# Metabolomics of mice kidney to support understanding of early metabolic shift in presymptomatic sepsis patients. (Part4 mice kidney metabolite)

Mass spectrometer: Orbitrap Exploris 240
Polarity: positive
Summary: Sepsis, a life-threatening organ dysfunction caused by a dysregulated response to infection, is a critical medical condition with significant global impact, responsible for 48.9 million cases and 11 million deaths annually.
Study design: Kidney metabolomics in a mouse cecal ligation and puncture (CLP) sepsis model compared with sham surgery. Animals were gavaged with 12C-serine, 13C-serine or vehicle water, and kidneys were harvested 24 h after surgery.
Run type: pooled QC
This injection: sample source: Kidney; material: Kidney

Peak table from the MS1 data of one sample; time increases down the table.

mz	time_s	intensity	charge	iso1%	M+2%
485.306	664	3.1e5	1	31	-
496.385	664	2.4e5	-	-	-
522.356	665	9.4e5	1	31	-
600.468	665	8.7e5	1	33	-
908.552	665	3.0e5	1	61	-
413.266	667	1.2e6	1	26	-
556.442	667	1.2e6	1	26	-
71.086	667	2.7e5	-	-	-
864.527	668	4.0e5	1	56	22
512.416	669	1.2e6	1	29	-
468.390	670	1.3e6	1	28	-
820.500	670	4.5e5	1	59	-
275.258	671	2.0e6	1	17	-
292.285	671	3.3e5	-	-	-
654.332	672	1.6e6	1	41	9
424.364	672	1.2e6	1	29	7
659.288	672	3.4e5	-	-	-
637.306	672	2.8e5	1	36	-
380.337	673	1.1e6	1	21	-
363.311	673	6.2e5	1	20	-
319.284	674	9.4e5	1	23	-
336.311	674	6.1e5	1	20	-
776.474	674	3.9e5	1	56	-
540.411	674	2.8e5	-	-	-
732.447	676	4.0e5	1	43	-
269.248	677	3.8e5	-	-	-
688.421	678	2.9e5	1	54	-
644.395	680	2.4e5	1	65	-
294.920	682	4.0e5	-	-	-
503.822	682	2.9e5	-	-	-
746.563	685	2.7e5	1	44	-
702.537	687	4.3e5	1	40	-
658.510	689	6.4e5	1	36	13
614.484	690	8.3e5	1	37	-
678.338	691	4.7e5	-	-	-
553.408	692	5.4e5	1	30	-
570.458	693	9.3e5	1	32	-
677.335	694	1.5e6	-	-	-
526.432	694	9.5e5	1	29	7
698.264	696	1.0e6	-	-	-
482.405	697	8.7e5	1	31	-
682.290	698	2.2e6	1	31	-
438.379	698	6.1e5	-	-	-
371.363	699	2.5e5	1	27	-
255.232	699	4.7e5	1	19	-
315.253	701	5.0e5	1	22	-
660.309	703	9.0e5	-	-	-
371.316	703	1.1e6	1	25	-
393.298	705	2.6e5	-	-	-
554.176	705	5.6e5	1	54	30
503.822	706	4.2e5	-	-	-
294.920	706	3.6e5	-	-	-
371.101	706	3.0e5	1	32	-
427.378	706	2.6e5	-	-	-
658.510	707	5.2e5	-	-	-
614.484	710	6.8e5	1	36	-
430.389	711	6.7e5	1	28	-
734.570	711	2.4e5	-	-	-
570.458	712	8.6e5	1	34	-
661.312	712	2.8e5	-	-	-
527.435	713	2.8e5	-	-	-
699.268	713	3.0e5	-	-	-
526.432	715	9.3e5	-	-	-
377.229	715	2.4e5	-	-	-
482.405	717	8.3e5	1	26	-
642.479	717	2.5e5	1	39	-
438.379	719	5.9e5	1	31	-
300.290	720	3.9e5	1	21	-
598.453	720	2.9e5	-	-	-
394.353	720	2.8e5	-	-	-
554.429	725	3.2e5	1	32	-
510.400	730	2.9e5	1	35	-
278.245	732	8.7e5	1	19	-
163.977	734	1.1e6	-	-	-
485.811	734	7.6e5	-	-	-
294.920	734	6.6e5	-	-	-
503.822	734	3.7e5	-	-	-
570.458	737	2.8e5	1	35	-
526.432	740	3.0e5	1	38	-
479.371	743	3.8e5	1	30	-
482.405	743	3.2e5	1	28	-
598.453	743	2.8e5	1	42	-
438.379	744	3.1e5	-	-	-
289.274	746	3.3e5	-	-	-
333.300	748	2.4e5	-	-	-
294.920	749	4.2e5	-	-	-
348.275	749	2.6e5	-	-	-
485.811	757	1.2e6	-	-	-
503.822	757	5.7e5	-	-	-
294.920	757	5.4e5	-	-	-
471.796	757	3.6e5	-	-	-
507.794	757	2.5e5	-	-	-
628.500	763	2.7e5	1	41	-
584.473	766	3.5e5	1	32	-
540.447	769	4.4e5	1	30	-
496.421	772	4.2e5	1	31	-
282.279	776	1.1e6	1	20	-
452.395	776	3.1e5	1	34	-
304.261	776	3.1e5	1	19	-
348.311	781	1.9e6	1	20	-
369.240	781	1.6e6	1	20	-
683.544	781	5.3e5	1	39	-
362.327	781	3.9e5	-	-	-
239.237	781	3.5e5	1	25	-
374.307	781	2.6e5	-	-	-
485.811	784	1.0e6	-	-	-
503.822	784	5.3e5	-	-	-
470.812	784	2.6e5	-	-	-
507.793	784	2.5e5	-	-	-
540.447	787	2.5e5	-	-	-
540.447	801	2.5e5	-	-	-
496.421	805	2.7e5	1	35	-
294.920	811	3.3e5	-	-	-
503.822	811	2.5e5	-	-	-
366.373	826	2.4e5	1	32	-
294.920	830	3.3e5	-	-	-
540.447	835	2.6e5	1	33	-
496.421	839	2.5e5	-	-	-
452.395	842	2.8e5	1	32	-
303.289	844	2.5e5	-	-	-
654.259	853	6.0e5	-	-	-
632.277	853	2.6e5	-	-	-
87.077	853	2.5e5	-	-	-
670.233	855	2.8e5	-	-	-
649.304	861	3.3e5	-	-	-
503.822	874	1.3e6	-	-	-
471.796	874	7.0e5	-	-	-
294.920	874	6.4e5	-	-	-
481.817	874	2.5e5	-	-	-
503.822	878	1.4e6	-	-	-
294.920	878	1.4e6	-	-	-
163.977	878	1.1e6	-	-	-
507.794	878	4.4e5	-	-	-
521.773	878	3.4e5	-	-	-
485.811	886	8.3e5	-	-	-
503.822	886	4.9e5	-	-	-
412.379	890	2.5e5	-	-	-
294.920	890	3.0e5	-	-	-
362.298	892	3.9e5	2	57	-
628.195	895	3.5e5	1	58	-
